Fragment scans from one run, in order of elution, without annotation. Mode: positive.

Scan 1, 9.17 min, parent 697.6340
105.9597; 7.30% / 132.9862; 2.97% / 158.9605; 4.46% /
185.0751; 8.78% / 200.9506; 5.54% / 288.9201; 8.38% /
296.2457; 4.19% / 308.8979; 5.40% / 313.2997; 6.22% /
337.1923; 5.94% / 341.1653; 6.08% / 355.0519; 3.78% /
356.2679; 3.51% / 360.3237; 100.00% / 360.3855; 2.97% /
361.3289; 45.95% / 362.3376; 20.54% / 363.1450; 5.54% /
363.2815; 6.08% / 369.1848; 5.14% / 382.2656; 5.68% /
390.3311; 4.05% / 393.3053; 5.27% / 394.8698; 5.14% /
405.8521; 5.00% / 413.2588; 4.73% / 449.2441; 5.40% /
451.8759; 5.81% / 472.9081; 7.03% / 480.9093; 6.08% /
486.8192; 4.46% / 515.8880; 8.38% / 516.9418; 4.60% /
526.3598; 4.73% / 565.8287; 6.49% / 614.8743; 4.73%

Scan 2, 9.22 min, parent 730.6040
107.9645; 5.31% / 175.0351; 7.37% / 197.9742; 5.19% /
226.9545; 4.47% / 228.9648; 8.09% / 263.8961; 4.83% /
295.8624; 6.04% / 337.1340; 10.14% / 339.1871; 4.35% /
360.3253; 4.35% / 372.1737; 5.44% / 378.9152; 4.23% /
381.2937; 6.16% / 387.2352; 4.59% / 390.8502; 5.31% /
392.6624; 5.55% / 393.2305; 4.71% / 393.2969; 100.00% /
394.3017; 32.25% / 394.8819; 5.44% / 395.2955; 7.01% /
403.0428; 7.37% / 403.1986; 4.59% / 456.8283; 7.01% /
458.8409; 4.35% / 478.8388; 6.52% / 503.1485; 5.07% /
508.8922; 6.64% / 515.8160; 7.97% / 523.8337; 6.76% /
542.8701; 5.07% / 613.1832; 5.31% / 663.4802; 4.47% /
713.4932; 4.59% / 714.8016; 4.71% / 727.5588; 5.55%

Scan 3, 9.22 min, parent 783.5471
101.0620; 2.58% / 218.1080; 2.53% / 226.9606; 3.36% /
276.2616; 3.27% / 281.1655; 2.39% / 301.1412; 4.00% /
306.9006; 2.35% / 336.9294; 2.12% / 378.9066; 2.85% /
381.9352; 2.21% / 391.2361; 2.30% / 393.2982; 100.00% /
393.3766; 2.21% / 394.3019; 19.92% / 395.3021; 5.84% /
396.2950; 2.25% / 403.8902; 2.02% / 409.2554; 2.48% /
411.2588; 2.07% / 413.2673; 50.63% / 414.2692; 11.82% /
415.2657; 2.35% / 416.7878; 2.12% / 431.2850; 2.07% /
443.9409; 2.76% / 446.9021; 5.29% / 447.2598; 2.44% /
491.4455; 2.16% / 594.0607; 2.21% / 632.7837; 2.07% /
672.8118; 2.07% / 692.8435; 2.35% / 736.7997; 2.12% /
781.1339; 2.02%

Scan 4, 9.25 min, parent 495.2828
94.0669; 11.88% / 158.9642; 100.00% / 193.0767; 20.55% /
226.9528; 61.21% / 235.1324; 24.20% / 246.9052; 30.61% /
271.8898; 8.67% / 291.0693; 15.53% / 293.1339; 16.44% /
309.2098; 20.55% / 310.8638; 24.65% / 346.8318; 12.79% /
357.1541; 14.62% / 358.1379; 15.53% / 358.9067; 27.86% /
359.1744; 21.91% / 362.1981; 10.05% / 362.8878; 17.81% /
381.3135; 18.72% / 383.1422; 14.62% / 383.3721; 12.33% /
394.2973; 18.27% / 435.2250; 14.16% / 435.3371; 16.90% /
493.2566; 15.07%

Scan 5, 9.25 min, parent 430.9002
90.9783; 13.60% / 92.9795; 14.66% / 98.9842; 4.80% /
109.0988; 14.14% / 158.9645; 100.00% / 159.9685; 9.87% /
161.0701; 10.13% / 188.0984; 10.40% / 196.9788; 11.73% /
223.8951; 10.40% / 226.9506; 25.34% / 228.0085; 6.67% /
228.9561; 13.06% / 240.8634; 8.53% / 259.1781; 9.06% /
265.1685; 10.93% / 282.8670; 4.53% / 287.1811; 12.54% /
311.2959; 12.00% / 312.3076; 16.53% / 328.1834; 5.33% /
329.2406; 15.73% / 332.3390; 8.00% / 345.2917; 17.87% /
373.2384; 12.54% / 393.3012; 24.80% / 415.2362; 13.87% /
429.3081; 17.60%

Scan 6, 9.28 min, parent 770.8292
132.9908; 15.60% / 158.9630; 20.07% / 205.1848; 12.10% /
218.9140; 17.52% / 226.9535; 100.00% / 228.9587; 18.47% /
268.9668; 14.97% / 270.9811; 14.97% / 277.1818; 16.88% /
294.9418; 27.71% / 295.1651; 12.74% / 295.9547; 23.89% /
350.1527; 12.42% / 362.9254; 38.53% / 363.8584; 12.42% /
363.9305; 29.61% / 363.9723; 17.20% / 364.9413; 12.42% /
381.2663; 14.97% / 381.3091; 21.34% / 393.3000; 19.42% /
397.1545; 12.10% / 401.0434; 15.28% / 401.2427; 13.38% /
413.2629; 50.98% / 413.3034; 17.52% / 414.2748; 21.66% /
415.2680; 14.33% / 430.9208; 34.40% / 430.9625; 16.25% /
453.1630; 15.92% / 464.8969; 17.52% / 520.8043; 14.65% /
567.3068; 14.01% / 629.8182; 15.60% / 767.5435; 17.20%

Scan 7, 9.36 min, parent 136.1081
91.0547; 4.90% / 92.0548; 5.18% / 94.0627; 5.18% /
95.0680; 5.63% / 103.0546; 5.18% / 105.0563; 3.54% /
106.0651; 15.81% / 107.0732; 4.00% / 118.0672; 4.72% /
119.0702; 3.91% / 120.0818; 35.42% / 121.0888; 100.00% /
121.1488; 2.91% / 122.0916; 19.71% / 124.0709; 3.18% /
130.0740; 3.72% / 134.0964; 28.08%

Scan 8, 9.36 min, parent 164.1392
98.9623; 8.58% / 106.0684; 12.88% / 107.0739; 20.52% /
116.0622; 10.26% / 120.0081; 6.16% / 120.0809; 21.46% /
121.0875; 11.19% / 121.9453; 4.48% / 122.0948; 12.50% /
131.0769; 11.94% / 133.0772; 11.57% / 134.0350; 10.82% /
134.0957; 100.00% / 134.1217; 8.77% / 134.1756; 6.90% /
135.1040; 85.06% / 136.0495; 5.04% / 136.1074; 10.08% /
136.1492; 6.34% / 136.9003; 7.28% / 146.1036; 8.58% /
148.1107; 17.16% / 149.1213; 32.28% / 150.1217; 10.63%

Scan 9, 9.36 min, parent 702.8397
141.1262; 9.03% / 158.9700; 17.37% / 226.9512; 100.00% /
229.0824; 11.24% / 235.1220; 8.86% / 237.0761; 7.50% /
259.0498; 7.15% / 259.0882; 8.01% / 265.9077; 6.48% /
272.1095; 10.73% / 294.9399; 8.52% / 335.1274; 6.98% /
356.9335; 8.01% / 362.8537; 7.32% / 362.9266; 30.83% /
363.9385; 6.81% / 364.9567; 6.13% / 366.1515; 6.48% /
367.2491; 6.81% / 375.1400; 6.81% / 379.9272; 8.18% /
381.2977; 6.30% / 404.9350; 9.03% / 412.2242; 7.67% /
430.9071; 13.96% / 432.8324; 8.35% / 440.2337; 9.20% /
487.9182; 7.84% / 497.1047; 7.67% / 498.8767; 8.35% /
517.3587; 9.03% / 521.0455; 9.88% / 582.8848; 6.13% /
631.4681; 8.35% / 640.8748; 7.84% / 699.4653; 7.84%

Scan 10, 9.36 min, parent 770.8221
120.0146; 15.82% / 134.9952; 13.56% / 158.9688; 18.36% /
165.0526; 13.84% / 184.0749; 12.43% / 200.9537; 11.02% /
226.9517; 100.00% / 294.9380; 25.71% / 314.2060; 16.10% /
360.9982; 12.15% / 362.9270; 37.57% / 363.9423; 12.43% /
371.8208; 12.43% / 381.2939; 14.12% / 388.4739; 9.61% /
393.2307; 14.40% / 413.2730; 28.54% / 430.9174; 12.43% /
448.9873; 12.43% / 475.8302; 10.45% / 476.8813; 12.71% /
478.7824; 17.24% / 498.9003; 8.76% / 518.2463; 15.26% /
545.4609; 8.19% / 559.3481; 9.89% / 559.8802; 9.61% /
561.9493; 8.19% / 566.9139; 9.89% / 632.7890; 11.02% /
703.8619; 13.28% / 711.5281; 11.30% / 734.1877; 7.34% /
735.4717; 8.47% / 767.4615; 11.30% / 767.5056; 11.87%

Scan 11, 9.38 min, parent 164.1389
106.0621; 15.43% / 107.0803; 14.60% / 116.9686; 11.30% /
118.0624; 14.60% / 120.0794; 59.77% / 121.0873; 9.64% /
131.0585; 12.67% / 132.0764; 18.18% / 133.0734; 15.70% /
134.0976; 100.00% / 135.1035; 86.77% / 136.1012; 10.47% /
139.9370; 8.26% / 148.1167; 36.91% / 149.1204; 31.40%

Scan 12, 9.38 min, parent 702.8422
123.0377; 7.48% / 179.1080; 11.52% / 226.9514; 100.00% /
227.9526; 11.11% / 228.9617; 6.26% / 250.0984; 10.91% /
253.1132; 8.48% / 294.9455; 10.71% / 313.1658; 10.50% /
315.1977; 7.07% / 362.9257; 34.55% / 363.2436; 10.71% /
373.3531; 8.48% / 394.2945; 8.89% / 404.9225; 8.69% /
413.2708; 11.52% / 417.3794; 9.90% / 429.2825; 13.13% /
430.9136; 9.30% / 431.1566; 10.71% / 432.9064; 9.50% /
434.8838; 9.30% / 456.2990; 7.88% / 500.8250; 9.30% /
502.3092; 6.06% / 533.2906; 7.28% / 540.8869; 8.89% /
543.8671; 6.46% / 566.8895; 6.67% / 585.7078; 7.28% /
589.9250; 12.73% / 590.4568; 7.68% / 645.3203; 12.73% /
685.7995; 7.28% / 700.4807; 7.28% / 700.8283; 8.08%

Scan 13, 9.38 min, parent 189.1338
106.9051; 7.28% / 107.0874; 15.12% / 116.0491; 10.08% /
117.0568; 24.93% / 119.0744; 13.44% / 134.0952; 100.00% /
135.1051; 23.54% / 146.0938; 9.24% / 148.1117; 14.28% /
149.1218; 26.61% / 159.0960; 11.21% / 172.1136; 12.04% /
173.1077; 26.32% / 174.1184; 15.12% / 174.1567; 19.89% /
189.1339; 12.61%

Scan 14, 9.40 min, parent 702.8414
107.9644; 6.18% / 158.9628; 25.83% / 176.9782; 8.24% /
197.0818; 7.45% / 221.0746; 9.83% / 226.9517; 100.00% /
227.1043; 6.66% / 227.9479; 5.23% / 229.2870; 9.51% /
253.1511; 7.76% / 294.9415; 18.23% / 301.9106; 11.72% /
309.1321; 5.70% / 311.1404; 7.29% / 345.2725; 9.51% /
353.1530; 6.50% / 359.8982; 6.34% / 361.3570; 7.60% /
362.8521; 6.50% / 362.9250; 20.76% / 363.9430; 8.08% /
363.9987; 5.86% / 371.1719; 6.97% / 390.8540; 6.02% /
393.2972; 6.50% / 404.9063; 6.97% / 430.9188; 9.51% /
431.1978; 5.39% / 500.8204; 10.30% / 538.3348; 10.30% /
559.3285; 6.18% / 565.3599; 9.19% / 573.8619; 11.41% /
647.0908; 5.55% / 700.4699; 9.51% / 701.2761; 8.08%

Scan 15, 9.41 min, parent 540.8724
129.9853; 13.61% / 132.9931; 15.00% / 134.9996; 13.89% /
158.9642; 23.06% / 197.9712; 11.11% / 200.9522; 100.00% /
201.9477; 11.11% / 202.9529; 13.61% / 217.0070; 13.06% /
226.9464; 25.83% / 230.9323; 8.61% / 249.1614; 8.89% /
252.8789; 13.33% / 268.9373; 11.39% / 269.8748; 10.83% /
273.1113; 9.44% / 279.1599; 10.55% / 294.8702; 10.55% /
301.2022; 8.06% / 313.1587; 14.72% / 323.1904; 7.78% /
362.8605; 6.11% / 378.9187; 7.78% / 394.8894; 8.61% /
399.0131; 4.44% / 421.8433; 11.66% / 472.8084; 16.94% /
473.3798; 14.72% / 475.3521; 11.11% / 531.7750; 17.77% /
538.7454; 13.89% / 539.2403; 10.28%

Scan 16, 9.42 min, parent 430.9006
90.9783; 45.24% / 109.0654; 15.08% / 158.9648; 100.00% /
160.9717; 10.58% / 200.9507; 8.20% / 226.9515; 65.62% /
227.0056; 9.00% / 227.8940; 10.58% / 229.0883; 13.23% /
237.1096; 10.05% / 275.2007; 10.58% / 279.0981; 3.97% /
279.1834; 6.35% / 285.1641; 10.05% / 303.1640; 11.64% /
305.2362; 5.82% / 319.0893; 10.58% / 324.3115; 11.90% /
338.1835; 9.52% / 341.0919; 7.41% / 341.3640; 10.58% /
363.3044; 14.55% / 371.2451; 10.58% / 375.2013; 5.55% /
393.3015; 9.26% / 402.2918; 11.64% / 428.2237; 12.17% /
428.3143; 12.17% / 429.3322; 8.20%

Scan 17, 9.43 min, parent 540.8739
158.9644; 13.39% / 161.0778; 6.46% / 165.0575; 11.96% /
199.0004; 9.57% / 200.9529; 100.00% / 201.9620; 9.57% /
226.9479; 14.36% / 230.9324; 12.92% / 249.9129; 9.81% /
256.1302; 8.14% / 266.9763; 14.59% / 267.1161; 8.61% /
294.1429; 4.07% / 297.7137; 5.74% / 303.0531; 10.53% /
321.2009; 7.18% / 352.1928; 8.61% / 378.8725; 5.74% /
409.1828; 10.28% / 470.3540; 11.00% / 475.1528; 9.09% /
490.8543; 7.89% / 492.2531; 5.98% / 498.3120; 11.96% /
505.2263; 13.64% / 511.2383; 7.89% / 513.2202; 6.94% /
521.3040; 8.61% / 538.3306; 7.65% / 538.3814; 6.94% /
539.3193; 10.53% / 539.3655; 6.94%

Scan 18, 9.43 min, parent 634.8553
129.9831; 7.68% / 132.9886; 11.05% / 158.9640; 22.85% /
160.9667; 9.74% / 179.1054; 12.17% / 226.9511; 100.00% /
227.9503; 17.98% / 227.9717; 7.68% / 228.0082; 8.05% /
228.9588; 10.30% / 232.9085; 8.05% / 264.1547; 9.55% /
294.9538; 7.31% / 308.3770; 7.31% / 310.9827; 7.49% /
331.8852; 11.43% / 361.2589; 8.61% / 362.8607; 7.49% /
362.9203; 17.22% / 365.2188; 7.68% / 369.8927; 8.05% /
389.2310; 6.93% / 402.2879; 9.17% / 407.3331; 8.61% /
410.8391; 10.49% / 420.8917; 8.61% / 430.8387; 8.99% /
430.8985; 7.87% / 435.8972; 7.49% / 436.8909; 7.87% /
439.7742; 10.86% / 443.1738; 7.68% / 503.3939; 8.24% /
505.4545; 8.05% / 569.3039; 7.87% / 631.4636; 8.24%

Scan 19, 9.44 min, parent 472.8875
129.9877; 8.26% / 134.0164; 6.93% / 139.0157; 16.53% /
157.1765; 12.81% / 158.9656; 18.66% / 189.1340; 9.06% /
200.9523; 100.00% / 201.0382; 6.40% / 202.9889; 9.06% /
203.8074; 6.13% / 218.9140; 10.67% / 226.9456; 9.06% /
226.9726; 14.40% / 227.9601; 21.07% / 238.9119; 8.53% /
268.9645; 14.14% / 270.9792; 15.73% / 277.1388; 12.81% /
287.8421; 7.46% / 290.8889; 9.87% / 333.8132; 12.81% /
336.9293; 24.27% / 337.9273; 10.13% / 397.2899; 14.40% /
408.2939; 14.40% / 413.2630; 4.80% / 415.2802; 7.20% /
441.3197; 5.60% / 446.9020; 14.40% / 470.4048; 10.13% /
471.1183; 15.73% / 471.2494; 17.33% / 471.3445; 12.00%

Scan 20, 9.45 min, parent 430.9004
90.9801; 17.99% / 150.1267; 17.38% / 158.9649; 100.00% /
161.0200; 15.25% / 161.1236; 7.32% / 192.1019; 17.08% /
198.0782; 13.11% / 200.0718; 15.86% / 207.0653; 17.38% /
226.9496; 34.16% / 302.2159; 16.16% / 311.2886; 24.08% /
374.1465; 9.75% / 388.2469; 15.55% / 414.1948; 8.54% /
429.2918; 12.81%

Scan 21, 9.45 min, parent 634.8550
91.0951; 6.54% / 133.9960; 10.81% / 158.9625; 15.53% /
159.0336; 8.07% / 177.1720; 6.24% / 200.9545; 7.92% /
216.9138; 4.72% / 226.9532; 100.00% / 227.9552; 16.14% /
236.0907; 5.18% / 237.1192; 10.66% / 279.1606; 7.15% /
279.1972; 6.39% / 281.1727; 7.61% / 294.9399; 6.09% /
311.1518; 10.20% / 351.1447; 6.70% / 362.9378; 16.59% /
364.8849; 5.02% / 381.2748; 5.78% / 393.2904; 7.61% /
394.2975; 6.09% / 429.2835; 6.54% / 430.9180; 6.24% /
433.2512; 7.76% / 433.4210; 5.33% / 477.8951; 5.02% /
499.2419; 6.54% / 546.4380; 7.15% / 564.3208; 8.83% /
568.4224; 4.87% / 588.9069; 7.31% / 589.4625; 7.46% /
599.5312; 6.70% / 631.4688; 7.76% / 632.4394; 4.87%

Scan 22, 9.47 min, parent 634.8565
150.1281; 8.12% / 158.9641; 18.77% / 159.9711; 4.93% /
160.9720; 7.59% / 200.9550; 7.59% / 226.9528; 100.00% /
227.0059; 6.92% / 227.9664; 5.59% / 243.9496; 5.73% /
249.1619; 6.12% / 254.1469; 6.79% / 291.9018; 5.46% /
292.9670; 7.86% / 294.8948; 10.25% / 294.9378; 14.11% /
298.9069; 6.39% / 303.1436; 6.66% / 318.9050; 6.26% /
349.2675; 6.26% / 356.7345; 5.19% / 362.9254; 10.92% /
367.9132; 5.59% / 394.3131; 7.99% / 415.3904; 4.79% /
430.9187; 8.12% / 434.8556; 4.93% / 437.2036; 5.46% /
466.2031; 7.72% / 468.5092; 7.06% / 569.3383; 5.73% /
589.5685; 6.79% / 599.4141; 7.86% / 631.4435; 5.59% /
631.4785; 6.79% / 632.4241; 6.79% / 632.5392; 5.06%

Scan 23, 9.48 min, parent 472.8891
90.9735; 13.51% / 135.0022; 11.98% / 158.9683; 11.55% /
172.1145; 11.11% / 174.9564; 12.20% / 189.1233; 11.77% /
197.9745; 8.28% / 200.9538; 100.00% / 215.1381; 13.51% /
221.9726; 15.47% / 222.0438; 3.92% / 226.9515; 22.44% /
270.9804; 20.91% / 271.1126; 9.15% / 277.1392; 4.14% /
325.2158; 8.50% / 333.2031; 5.23% / 357.2230; 12.20% /
362.3341; 10.68% / 405.2317; 10.02% / 422.8667; 8.93% /
470.4238; 7.62% / 471.2788; 6.32% / 471.3302; 11.98%

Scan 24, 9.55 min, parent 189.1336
106.0765; 5.19% / 117.9565; 20.78% / 121.0896; 20.13% /
126.0516; 16.24% / 134.0972; 100.00% / 135.1015; 21.11% /
149.1201; 52.29% / 160.1113; 22.40% / 174.1226; 20.46%

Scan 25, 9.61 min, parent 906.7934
135.0021; 17.20% / 140.9962; 12.74% / 158.9657; 14.33% /
200.9542; 17.83% / 216.9252; 12.74% / 226.9506; 100.00% /
228.9469; 12.10% / 265.9791; 21.97% / 270.9911; 22.92% /
294.9457; 20.39% / 331.0955; 11.46% / 362.9234; 42.04% /
363.9216; 16.25% / 393.2386; 16.88% / 397.0363; 13.06% /
430.9183; 54.15% / 430.9753; 11.79% / 491.2957; 15.60% /
498.8145; 14.01% / 498.9028; 36.30% / 534.2568; 16.25% /
566.9001; 19.42% / 568.6305; 12.74% / 571.0534; 12.42% /
592.8246; 11.79% / 629.1097; 15.28% / 658.7523; 18.15% /
691.0690; 14.33% / 712.9673; 12.10% / 723.8866; 18.79% /
771.1432; 17.83% / 773.4993; 12.10% / 786.8403; 12.74% /
787.7500; 15.92% / 843.5170; 14.65% / 904.0606; 14.33%

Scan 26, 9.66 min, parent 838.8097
90.9770; 15.49% / 158.9603; 12.35% / 174.9427; 16.22% /
200.9476; 15.49% / 201.0407; 10.41% / 218.9137; 10.17% /
226.9506; 100.00% / 259.9341; 12.59% / 294.9398; 20.09% /
310.9468; 10.41% / 315.2151; 12.83% / 317.8955; 15.98% /
362.9269; 72.41% / 363.9339; 16.22% / 364.9483; 10.89% /
365.2335; 17.19% / 366.8669; 9.92% / 394.8852; 14.04% /
430.8339; 15.01% / 430.9142; 71.19% / 431.8466; 10.66% /
431.9166; 9.92% / 453.8150; 9.92% / 498.8268; 13.07% /
498.8919; 30.52% / 499.9030; 19.37% / 503.7906; 10.89% /
505.8654; 12.11% / 566.8879; 10.89% / 573.3230; 12.11% /
630.7517; 11.14% / 637.2662; 13.07% / 650.8574; 12.35% /
702.3828; 10.41% / 796.8238; 11.62% / 834.6662; 10.66%

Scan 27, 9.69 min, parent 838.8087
135.0065; 15.37% / 158.9656; 12.85% / 173.0788; 17.04% /
200.9505; 12.57% / 208.9534; 11.73% / 209.0742; 16.20% /
226.9528; 69.82% / 258.8956; 13.68% / 265.9624; 13.68% /
310.2668; 12.01% / 311.9272; 14.53% / 330.9103; 12.29% /
336.9837; 16.48% / 362.9263; 37.43% / 363.9340; 16.48% /
378.9496; 12.01% / 379.9071; 15.09% / 395.8905; 12.85% /
396.9128; 12.57% / 430.9123; 100.00% / 430.9828; 16.20% /
431.4911; 12.29% / 432.9185; 12.57% / 434.8835; 13.68% /
473.4273; 14.53% / 498.9034; 24.58% / 512.4625; 12.57% /
530.8665; 12.29% / 540.8900; 14.25% / 540.9207; 16.48% /
566.8793; 17.04% / 566.9035; 13.40% / 582.8644; 13.68% /
619.4768; 13.68% / 677.7964; 12.29% / 772.7952; 13.12%

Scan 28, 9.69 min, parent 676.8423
158.9558; 16.89% / 200.9569; 43.92% / 216.9219; 13.17% /
218.9197; 19.59% / 226.9478; 34.45% / 259.9021; 18.92% /
260.1684; 14.53% / 268.9502; 23.32% / 270.9743; 14.18% /
271.0038; 22.97% / 294.9419; 16.55% / 336.9279; 85.45% /
338.9374; 23.65% / 385.1735; 16.55% / 392.2243; 21.96% /
404.9163; 61.82% / 408.2530; 12.84% / 430.9374; 19.26% /
434.8877; 14.18% / 436.8654; 14.53% / 447.8992; 15.20% /
471.4461; 14.87% / 472.9024; 100.00% / 473.8994; 17.91% /
474.9571; 15.54% / 477.8632; 19.93% / 540.8869; 22.30% /
544.3821; 14.87% / 548.8815; 16.21% / 629.0737; 14.18% /
641.9674; 20.61% / 646.3416; 16.21% / 650.8677; 18.92% /
651.8887; 13.85% / 674.3140; 13.51% / 674.4329; 15.88%

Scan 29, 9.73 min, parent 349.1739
129.9852; 67.58% / 164.8043; 71.80% / 179.0652; 68.99% /
198.1084; 63.36% / 236.2398; 39.42% / 239.0962; 53.52% /
256.2605; 52.11% / 258.7130; 45.04% / 265.0187; 45.04% /
275.1640; 57.74% / 276.2611; 53.52% / 287.1534; 56.33% /
310.1581; 100.00%

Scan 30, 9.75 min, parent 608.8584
129.9833; 8.25% / 156.1430; 9.24% / 158.9658; 9.90% /
161.1412; 10.72% / 198.9754; 7.76% / 200.9539; 100.00% /
201.9651; 6.43% / 214.9543; 7.92% / 221.0811; 8.91% /
224.9775; 9.57% / 226.9494; 33.33% / 231.0327; 7.59% /
265.9709; 10.06% / 268.8400; 4.62% / 268.9412; 5.28% /
270.8669; 7.10% / 270.9841; 7.59% / 294.9393; 8.09% /
300.0745; 4.95% / 308.9020; 8.09% / 313.0362; 9.90% /
336.9349; 16.33% / 415.4026; 5.28% / 429.1432; 5.94% /
432.2368; 9.24% / 443.2248; 6.60% / 471.3481; 7.59% /
472.8702; 6.43% / 473.2727; 5.94% / 474.3254; 4.95% /
497.2738; 6.11% / 515.8845; 4.79% / 520.3511; 8.09% /
561.5065; 5.61% / 589.1821; 4.95% / 607.3483; 6.43%

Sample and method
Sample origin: Acropora yongei
Acquired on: maXis
Preparation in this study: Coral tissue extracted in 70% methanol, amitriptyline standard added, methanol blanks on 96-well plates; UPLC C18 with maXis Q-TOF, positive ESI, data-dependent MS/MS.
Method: C18 UPLC, positive ESI, maXis Q-TOF
Material: coral tissue extract
Extract: 70% methanol
Dataset: Coral response to environmental and endogenous stimuli
